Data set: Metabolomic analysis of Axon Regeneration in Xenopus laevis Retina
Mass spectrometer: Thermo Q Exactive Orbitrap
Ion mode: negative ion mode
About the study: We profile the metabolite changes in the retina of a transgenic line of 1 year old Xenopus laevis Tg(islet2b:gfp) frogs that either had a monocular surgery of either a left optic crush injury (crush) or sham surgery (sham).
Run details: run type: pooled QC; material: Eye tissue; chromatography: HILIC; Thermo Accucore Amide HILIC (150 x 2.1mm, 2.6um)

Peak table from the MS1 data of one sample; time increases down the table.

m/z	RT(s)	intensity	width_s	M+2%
137.008	704	1.1e3	33	-
202.948	704	1.1e3	19	-
261.813	704	8.8e2	21	-
87.715	706	4.6e2	15	-
107.993	707	4.4e3	8	-
162.834	707	2.5e3	15	-
88.003	707	1.1e3	10	-
87.716	707	6.0e2	15	-
87.717	709	7.9e2	15	-
87.720	709	6.2e2	43	-
87.716	709	5.7e2	15	-
189.858	711	2.0e4	11	-
257.819	711	2.0e4	12	-
255.822	711	1.8e4	21	-
193.815	711	9.2e3	24	-
167.931	711	4.6e3	10	-
160.838	711	4.1e3	26	-
186.103	711	3.8e3	10	-
138.859	711	3.2e3	10	-
169.928	711	1.3e3	10	-
206.789	711	1.2e3	24	-
253.827	711	1.2e3	18	-
258.819	711	1.2e3	12	-
256.822	711	1.1e3	18	-
240.855	711	8.5e2	24	-
91.876	711	7.1e2	45	-
159.859	711	6.8e2	16	-
221.800	711	6.6e2	23	-
158.990	712	6.9e3	21	-
344.979	712	3.3e3	65	-
312.973	712	9.0e2	43	-
250.884	712	7.9e2	29	-
249.942	712	7.7e2	10	-
191.931	712	7.5e2	11	-
245.947	712	5.6e2	33	-
160.835	712	5.4e2	13	-
134.865	714	2.3e4	20	-
170.870	714	1.7e4	18	-
189.858	714	1.7e4	5	-
166.832	714	1.7e4	10	-
